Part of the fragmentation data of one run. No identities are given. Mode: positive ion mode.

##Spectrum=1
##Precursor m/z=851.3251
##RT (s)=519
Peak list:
109.097|11
127.112|10
131.080|14
185.038|15
243.074|15
257.227|15
301.089|22
329.129|10
333.233|16
343.134|11
354.261|10
505.235|13
517.275|31
518.282|19
544.299|19
551.284|11
576.275|12
579.283|13
615.313|19
709.400|15
723.405|39
724.402|21
725.416|13
763.430|15
764.437|17
781.448|13
805.444|100
806.447|38
807.465|21
809.504|11
833.478|14
834.474|13
835.477|14
847.522|19
848.490|27
849.524|40

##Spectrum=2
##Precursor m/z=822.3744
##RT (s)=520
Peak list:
97.027|17
119.087|18
147.114|17
154.953|17
161.130|31
173.128|17
194.062|17
241.194|18
243.091|19
255.211|21
329.169|18
333.235|30
359.177|20
373.165|17
388.204|17
466.533|24
475.316|20
483.221|18
517.268|63
533.254|24
560.305|22
567.862|17
603.317|23
609.437|25
646.368|18
659.341|69
663.411|18
701.381|75
702.390|28
735.421|18
741.420|100
769.442|18
778.526|17
781.438|55
782.436|39
809.482|37

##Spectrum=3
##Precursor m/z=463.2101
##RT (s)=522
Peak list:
135.104|69
215.084|98
240.113|100
242.283|76
255.224|69
257.074|79
259.123|71
259.178|88
261.074|62
311.061|72
320.241|71
327.943|88
355.213|60
365.122|64
383.207|72
394.215|71
396.208|74
413.285|81
423.218|93
432.723|78
447.680|76
457.931|95

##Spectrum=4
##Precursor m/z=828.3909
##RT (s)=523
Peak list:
109.070|47
131.049|42
147.047|52
158.918|42
218.138|51
226.888|65
233.092|49
236.085|41
285.150|56
329.068|43
333.150|72
334.151|41
335.168|75
379.133|50
391.154|54
425.061|47
441.135|68
496.179|42
517.126|61
541.138|42
552.111|43
555.183|71
581.115|43
634.347|44
699.219|64
701.187|100
702.192|59
713.187|53
741.221|96
754.811|48
755.248|43
773.294|45
788.907|46
806.286|45
825.253|71
826.242|65

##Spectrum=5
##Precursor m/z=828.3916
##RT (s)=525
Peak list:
96.974|20
210.989|21
222.065|25
226.822|30
226.866|22
250.038|44
271.014|22
282.958|21
331.009|21
333.058|38
345.936|21
361.053|20
399.038|28
442.040|21
446.989|21
478.951|32
495.017|56
498.065|21
519.004|40
520.009|25
532.896|23
554.025|100
555.029|26
602.161|25
651.103|22
657.029|22
699.024|43
700.036|24
741.031|21
753.042|27
781.017|57
782.015|38
782.897|22
809.018|31
825.019|60
826.030|28

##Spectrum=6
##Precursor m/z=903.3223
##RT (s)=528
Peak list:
152.069|39
178.106|42
188.064|32
191.105|37
273.223|47
274.215|32
356.964|37
392.834|32
407.160|38
453.213|33
479.208|39
509.236|34
532.250|37
547.219|32
548.253|32
561.301|40
583.508|37
586.280|32
626.229|32
634.291|36
657.242|42
673.434|34
702.899|37
721.393|36
835.484|37
835.525|34
840.802|37
859.507|100
860.516|77
861.510|68
863.540|41
876.473|31
893.515|34
899.524|65
900.520|38
901.560|61

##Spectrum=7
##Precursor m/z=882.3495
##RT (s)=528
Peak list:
159.119|10
165.017|11
175.141|9
188.157|11
199.154|9
213.163|16
217.047|9
219.176|9
229.187|9
243.157|11
245.072|9
257.222|14
273.218|15
275.236|9
300.115|9
316.114|9
332.140|10
333.061|10
407.251|11
439.249|100
440.255|30
441.251|10
466.526|13
469.268|13
540.292|9
589.280|27
592.284|13
607.295|39
609.285|11
811.495|11
819.505|13
862.527|10
863.502|12
868.504|10
880.521|13
880.570|11

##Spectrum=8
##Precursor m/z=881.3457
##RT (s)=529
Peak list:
159.120|7
167.033|20
185.131|7
192.077|9
253.197|7
257.224|16
273.218|23
275.234|14
315.050|10
325.099|7
333.056|13
355.235|9
398.283|9
421.234|10
425.278|16
439.246|100
440.248|37
491.301|8
493.251|9
509.292|8
519.297|12
561.292|7
589.281|50
590.285|15
607.288|33
608.291|19
755.396|7
793.547|13
821.541|8
863.511|14
864.529|11
866.544|10
877.522|14
878.541|9
879.493|17
879.693|8

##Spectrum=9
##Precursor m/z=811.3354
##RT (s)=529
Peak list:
149.098|16
158.105|14
159.117|15
176.146|16
207.134|18
213.113|14
219.116|14
227.179|19
253.137|17
259.203|35
282.188|16
315.198|19
331.227|14
333.247|16
334.238|15
375.237|16
386.330|14
431.288|18
437.197|19
493.280|15
495.298|17
497.302|15
519.287|51
527.328|15
533.267|28
535.288|15
553.433|19
631.436|22
649.443|42
661.391|18
687.423|16
726.126|17
760.353|14
808.478|31
809.482|100
809.566|30

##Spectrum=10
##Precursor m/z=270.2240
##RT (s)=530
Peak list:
255.205|100
268.154|85

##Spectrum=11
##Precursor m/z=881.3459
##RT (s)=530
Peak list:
81.007|11
133.107|12
147.071|11
161.134|11
165.016|17
253.157|11
257.232|15
258.228|15
273.219|12
274.227|12
275.232|20
333.072|14
335.068|13
355.238|12
413.263|18
439.247|100
440.247|57
441.274|18
442.266|12
457.267|14
509.276|14
546.296|11
563.295|15
589.283|29
607.288|26
609.319|14
610.319|13
808.956|11
811.494|17
813.558|12
863.508|22
864.541|16
865.540|12
877.557|21
878.517|15
879.537|27

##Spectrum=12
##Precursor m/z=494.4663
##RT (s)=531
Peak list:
133.114|79
165.047|71
187.145|73
224.110|100
242.281|59
270.313|93
273.257|70
366.264|89
394.223|62
442.296|70
443.301|91
452.201|71
452.359|75
479.382|75
486.242|82
491.217|62
491.312|75
492.305|86
492.802|62

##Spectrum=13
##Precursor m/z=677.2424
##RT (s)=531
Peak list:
105.034|34
120.986|33
147.083|33
173.036|34
200.160|41
201.958|42
204.084|39
217.015|34
217.188|39
255.068|38
257.071|33
274.077|48
281.102|39
282.099|35
313.286|41
336.915|36
362.932|39
369.145|35
373.185|39
375.202|39
413.261|43
421.848|35
445.297|48
463.303|66
473.211|42
504.320|36
565.249|100
566.258|34
586.208|43
591.278|36
604.393|36
611.015|34
613.332|36
659.432|37
661.416|35
675.386|33

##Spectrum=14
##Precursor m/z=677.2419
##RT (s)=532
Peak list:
123.007|58
156.903|64
168.039|55
204.034|52
213.915|58
218.094|64
226.946|63
249.149|56
253.077|54
308.029|67
317.922|54
336.844|51
342.108|62
343.988|56
356.051|56
371.160|58
374.934|52
383.126|56
387.031|54
456.704|62
463.172|71
520.113|63
553.164|68
565.137|69
566.168|83
567.142|56
591.081|62
593.837|52
599.542|54
615.262|63
653.725|57
674.166|57
675.072|55
675.196|52
675.281|81
675.320|100

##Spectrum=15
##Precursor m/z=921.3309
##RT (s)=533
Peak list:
124.012|2
172.924|12
176.920|2
297.053|5
298.055|2
315.057|3
377.857|2
425.032|3
426.073|2
435.015|9
436.007|3
446.725|2
447.004|100
448.008|38
449.009|10
450.022|2
450.995|5
452.002|3
465.003|4
479.977|3
480.993|2
496.972|2
519.960|3
851.016|3
872.998|3
877.049|5
878.041|3
879.034|2
893.017|2
917.990|2
918.992|5

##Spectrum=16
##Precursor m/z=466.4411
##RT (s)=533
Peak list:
121.033|55
136.182|70
147.036|73
172.967|51
174.204|50
207.009|63
214.137|78
221.014|72
237.036|47
242.161|92
243.153|63
270.160|58
279.070|47
319.000|55
330.080|50
331.049|54
349.754|51
380.902|58
401.059|54
405.938|50
412.986|51
434.516|74
435.520|74
437.993|59
446.162|73
462.961|53
463.052|100
463.143|55
463.516|63
463.564|74
463.962|53
463.997|81
464.863|53

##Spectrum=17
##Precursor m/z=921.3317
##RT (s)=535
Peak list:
128.153|4
172.925|10
247.072|3
256.905|3
295.040|3
297.047|4
298.056|3
394.043|3
409.038|3
435.016|3
436.010|5
447.004|100
447.946|3
448.008|39
449.007|11
450.006|4
451.000|7
451.999|4
453.015|5
465.004|6
479.977|5
488.985|4
517.954|3
528.996|3
545.019|3
690.037|4
788.101|3
853.028|5
876.041|4
877.046|4
878.062|5
879.058|3
893.045|4
894.019|3
897.782|3
919.031|10

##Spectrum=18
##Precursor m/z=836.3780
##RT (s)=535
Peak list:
135.036|32
136.989|25
144.005|25
147.000|28
152.976|29
159.030|31
161.043|37
178.973|31
183.011|33
203.069|28
226.824|92
239.053|31
250.042|26
255.080|42
257.083|67
261.012|27
309.068|38
359.074|32
362.718|27
409.083|28
436.046|81
437.049|34
438.056|31
493.040|38
499.657|27
516.988|100
528.021|31
534.994|84
542.989|36
558.982|28
613.997|36
661.131|31
818.091|55
819.080|64
832.070|36
834.062|36

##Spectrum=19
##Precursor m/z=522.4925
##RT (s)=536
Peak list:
129.876|45
133.066|36
177.057|36
184.834|54
185.080|35
241.106|37
263.012|35
264.195|100
270.242|97
271.239|38
328.949|36
361.133|45
405.083|38
441.225|41
445.468|46
447.015|34
452.094|40
456.134|36
471.715|37
474.112|41
480.418|47
488.333|57
489.109|36
490.126|36
495.895|36
503.000|36
506.342|43
507.348|49
519.127|37
519.155|36
519.695|33
520.349|34
520.429|50
520.688|43

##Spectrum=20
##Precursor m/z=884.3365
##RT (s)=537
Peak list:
153.010|13
158.923|15
173.085|14
174.049|13
187.094|13
191.011|13
219.123|13
230.968|16
260.142|13
271.128|14
274.071|13
275.157|18
287.053|17
347.023|13
357.076|14
413.171|13
420.956|15
425.158|13
439.121|13
442.147|14
454.097|15
467.410|19
520.129|14
543.213|13
569.127|18
570.124|100
571.131|89
572.131|21
717.230|13
856.341|13
864.280|14
868.274|13
880.317|14
881.280|19
881.302|19
882.304|13

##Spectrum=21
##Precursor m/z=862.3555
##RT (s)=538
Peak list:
133.100|32
135.114|19
147.112|26
159.115|28
187.151|31
189.159|26
255.211|23
260.086|20
269.192|27
271.206|22
273.217|24
275.233|25
289.214|35
297.224|40
300.086|29
315.225|93
316.236|29
331.227|33
332.218|26
343.222|21
371.258|31
490.248|22
532.301|100
533.309|36
556.309|33
557.306|20
572.310|30
586.308|34
587.313|36
844.501|100
845.512|35
858.511|23
858.552|27
859.526|78
860.496|38
860.551|31

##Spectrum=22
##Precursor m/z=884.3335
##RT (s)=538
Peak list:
137.133|6
143.103|7
175.140|6
183.116|6
197.044|7
226.945|8
229.156|6
235.092|6
269.232|6
273.217|10
358.140|6
369.155|7
371.249|6
459.261|7
470.042|7
489.308|6
508.254|6
533.319|7
545.269|6
570.279|100
571.282|42
572.283|10
587.246|6
588.287|9
604.326|6
612.347|7
669.220|6
812.511|6
819.533|8
841.516|6
845.497|7
853.565|6
863.502|9
868.526|6
880.538|7
881.540|12

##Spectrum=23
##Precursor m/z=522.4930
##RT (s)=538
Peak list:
143.065|26
157.045|35
166.993|25
186.133|36
225.006|34
232.224|26
236.228|26
247.961|31
251.877|33
259.315|25
270.315|100
271.319|56
293.137|37
321.884|26
345.096|35
348.000|25
369.208|33
386.766|28
387.847|31
388.847|28
393.211|26
395.147|26
405.217|28
422.141|25
441.177|30
441.328|35
480.727|28
488.762|32
489.241|27
491.250|33
503.253|32
503.342|28
507.489|25
513.743|41
520.330|21
520.381|35

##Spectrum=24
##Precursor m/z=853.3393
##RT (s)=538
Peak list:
271.080|14
287.161|17
301.085|27
371.160|14
381.145|20
383.175|14
387.170|14
422.141|14
427.145|14
462.211|14
467.208|18
505.247|25
507.204|26
517.268|35
518.272|16
519.285|16
521.237|14
533.266|25
535.225|15
543.284|34
544.159|15
589.299|19
604.312|17
631.310|19
685.352|50
686.349|59
755.436|20
767.424|40
780.492|16
807.463|65
808.464|54
809.469|24
833.478|27
834.478|17
850.525|17
851.491|100

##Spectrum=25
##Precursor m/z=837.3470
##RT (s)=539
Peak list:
103.046|55
109.024|43
112.083|42
160.117|42
187.142|48
188.150|41
217.157|43
231.091|45
245.236|39
254.147|48
261.218|46
274.079|55
315.165|53
327.250|49
335.177|43
344.228|41
353.272|40
359.244|42
373.253|52
413.267|47
428.926|40
433.326|41
497.275|41
519.293|100
521.307|41
535.285|79
543.287|57
559.289|49
560.296|41
561.322|40
566.883|52
567.301|42
678.465|41
771.495|44
833.467|47
835.501|93

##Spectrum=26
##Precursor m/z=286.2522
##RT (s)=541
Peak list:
102.087|9
126.940|7
135.114|6
195.097|6
207.054|9
207.876|7
248.231|9
253.200|8
268.303|6
284.139|9
284.291|100
284.696|7

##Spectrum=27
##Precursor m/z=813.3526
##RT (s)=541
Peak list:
121.101|15
123.096|14
186.055|21
197.140|13
215.189|15
229.146|24
253.162|14
268.091|14
281.185|13
291.202|14
299.202|14
305.196|16
333.235|24
374.250|14
375.267|18
397.239|17
418.271|14
430.899|14
467.532|17
517.270|25
519.292|100
520.284|29
522.308|16
535.280|20
536.274|14
540.301|17
541.291|14
594.450|15
615.375|15
631.425|25
649.440|16
725.502|14
733.516|19
772.487|14
810.497|15
811.494|100

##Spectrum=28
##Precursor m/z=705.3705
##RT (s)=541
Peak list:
133.084|47
135.003|58
158.961|58
159.082|79
173.077|69
175.109|51
226.947|57
234.017|73
244.051|48
265.128|51
345.241|55
355.153|51
362.944|61
365.202|48
369.355|47
395.662|58
419.248|56
430.916|80
445.330|47
448.245|52
498.893|94
501.238|62
537.363|69
563.320|66
595.221|65
597.422|48
606.464|67
631.372|56
651.347|64
681.352|58
687.446|53
701.566|100
701.843|51
702.856|51
702.982|62
703.283|56

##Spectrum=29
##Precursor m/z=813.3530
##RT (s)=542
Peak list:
103.038|32
119.087|33
124.084|40
158.969|43
169.108|78
173.088|38
177.092|39
183.117|41
185.041|33
193.104|33
203.059|38
244.104|34
270.229|35
286.229|34
299.202|33
309.207|32
336.272|38
339.284|55
350.243|35
379.337|33
495.291|38
495.415|40
519.290|68
525.351|33
533.280|48
535.282|78
553.389|33
618.370|33
633.444|59
648.395|33
649.452|47
651.450|52
651.499|36
746.876|36
810.487|46
811.496|100

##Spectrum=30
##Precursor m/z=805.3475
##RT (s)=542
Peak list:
139.109|18
203.045|16
262.926|15
271.189|15
288.242|14
301.091|16
303.319|14
307.143|16
350.247|16
369.145|17
429.185|17
433.207|14
463.329|14
495.282|15
498.334|18
499.352|19
518.967|15
519.288|42
541.290|22
557.401|16
591.314|24
592.313|19
593.333|16
606.312|14
647.250|15
647.371|28
648.370|18
676.406|24
746.490|14
758.449|18
759.436|15
787.502|21
797.018|16
802.432|14
802.494|25
803.487|100

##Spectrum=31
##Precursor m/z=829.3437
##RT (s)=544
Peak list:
139.036|23
243.088|23
273.229|23
301.087|41
343.133|23
385.186|27
387.120|23
413.280|23
423.197|27
455.278|30
467.182|26
519.288|85
551.279|45
565.314|25
591.317|25
605.331|28
620.347|31
633.353|28
647.368|54
659.348|28
660.115|23
661.357|29
702.428|29
703.420|32
704.379|28
741.451|36
743.434|47
744.430|32
745.437|33
783.462|51
784.468|54
785.465|25
786.503|26
811.514|42
813.503|26
827.492|100

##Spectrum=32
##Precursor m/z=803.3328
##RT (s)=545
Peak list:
165.157|15
173.130|17
181.047|14
183.136|14
203.051|16
226.954|38
243.086|17
273.155|15
329.303|15
348.295|15
357.156|16
359.230|14
432.855|15
441.296|21
453.207|20
495.300|24
497.298|26
522.594|18
567.309|20
587.461|25
595.848|15
605.377|14
627.468|24
639.490|22
667.864|15
675.415|40
676.400|39
676.443|32
731.429|100
732.429|23
757.451|39
758.463|44
759.552|18
785.472|15
800.504|20
801.476|17

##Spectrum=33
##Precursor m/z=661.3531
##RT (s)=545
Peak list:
131.080|66
158.967|74
173.127|61
189.091|62
189.168|63
215.058|53
220.934|71
226.953|100
230.925|55
232.941|57
247.245|83
249.214|54
301.216|54
337.214|47
375.210|50
409.258|50
411.209|55
454.951|78
466.191|47
495.263|79
496.418|67
525.182|49
525.406|49
532.343|53
566.238|72
571.991|63
593.243|57
597.394|49
608.411|47
633.399|47
641.422|49
652.348|54
655.045|59
658.364|55
658.936|80
659.355|55

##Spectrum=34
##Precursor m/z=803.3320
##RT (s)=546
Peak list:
185.036|17
311.257|22
315.102|20
331.192|18
336.258|19
343.138|21
389.261|18
453.201|19
495.293|44
497.312|17
511.261|21
519.284|29
523.591|19
525.244|21
567.316|36
568.302|28
591.303|25
595.336|17
627.467|23
661.395|19
675.401|62
676.406|43
677.418|25
715.443|23
716.445|25
717.425|19
718.430|20
731.429|100
732.443|52
733.446|35
743.894|21
757.452|88
758.442|42
785.487|16
785.550|17
801.484|25

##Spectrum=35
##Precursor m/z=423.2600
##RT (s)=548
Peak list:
126.096|58
135.116|53
141.123|50
142.949|55
145.101|53
154.985|55
159.118|80
173.020|59
175.940|100
191.132|70
201.161|81
215.172|57
216.924|58
218.911|62
225.162|55
228.203|58
234.108|51
235.239|68
247.038|53
274.106|61
285.038|70
288.921|59
301.257|96
321.145|68
332.183|62
339.135|68
349.160|58
355.225|63
365.674|62
369.179|51
397.132|53
400.752|81
401.216|85
403.254|54
410.220|57
421.229|53

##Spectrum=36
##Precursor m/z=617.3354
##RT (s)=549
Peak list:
111.043|26
173.080|30
199.148|22
213.040|26
217.061|26
231.079|31
258.134|26
281.201|30
299.033|26
315.057|93
315.102|26
316.057|21
317.044|21
318.052|22
331.154|21
333.065|100
334.068|22
336.068|22
345.127|32
355.165|21
376.780|23
415.910|27
468.229|25
502.197|26
516.825|25
521.228|96
521.726|23
528.365|31
544.355|26
546.488|25
577.287|81
578.275|23
579.292|49
614.339|38
614.428|22
614.522|24

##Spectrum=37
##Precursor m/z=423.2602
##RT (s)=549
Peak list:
113.093|82
119.087|63
133.093|67
153.052|73
157.118|67
161.133|67
163.148|55
175.144|54
178.999|57
189.162|57
190.124|70
191.074|66
193.085|100
202.172|60
203.184|58
211.180|60
216.929|58
219.003|63
226.948|58
249.144|61
255.205|60
257.218|60
259.043|52
273.142|63
274.235|66
287.152|76
288.920|61
307.233|54
313.064|79
331.152|55
335.681|82
339.285|70
353.176|54
401.219|55
420.194|54
421.242|70

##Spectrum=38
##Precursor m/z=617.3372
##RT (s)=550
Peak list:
137.061|25
165.065|36
177.114|25
179.081|23
203.141|31
219.095|26
240.940|32
254.922|26
269.099|23
281.075|27
294.939|28
299.033|25
315.060|71
317.052|35
318.069|23
331.154|33
333.063|100
335.057|27
345.245|31
380.175|22
427.079|22
481.872|23
521.221|98
522.227|19
523.211|46
524.270|27
564.241|20
577.291|55
578.281|22
578.543|22
580.277|20
580.310|20
585.359|30
599.365|25
614.363|27
615.486|27

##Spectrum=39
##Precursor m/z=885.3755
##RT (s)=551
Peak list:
153.052|22
159.118|9
189.166|9
234.029|6
257.224|13
273.225|12
275.234|8
335.078|8
337.209|13
355.224|8
356.229|6
358.273|6
409.276|17
411.297|15
413.270|9
427.281|28
428.290|38
429.297|24
430.300|10
439.241|7
457.258|100
458.259|18
459.251|10
494.559|7
522.599|10
593.313|6
610.316|6
611.324|11
612.324|7
780.688|7
818.508|6
866.525|8
867.550|18
868.544|8
881.533|8
883.547|15

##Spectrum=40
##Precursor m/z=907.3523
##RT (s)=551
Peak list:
176.960|10
193.157|8
226.948|18
243.082|10
243.200|7
257.221|16
284.209|7
297.216|16
311.231|7
315.159|7
328.256|7
335.258|7
351.152|7
357.313|7
381.281|8
435.247|16
439.296|7
455.269|14
466.537|7
475.269|7
479.286|7
484.357|7
517.305|8
556.741|8
563.459|7
626.228|8
819.551|10
845.519|12
846.547|7
857.560|8
863.547|100
864.542|55
865.555|12
891.499|10
904.545|16
905.514|13

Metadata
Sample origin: Cyanobacteria
MS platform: maXis
Preparation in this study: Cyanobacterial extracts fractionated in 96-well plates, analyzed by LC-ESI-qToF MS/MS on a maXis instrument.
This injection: method: LC-ESI-qToF MS/MS, maXis
Data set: Cyanobacteria
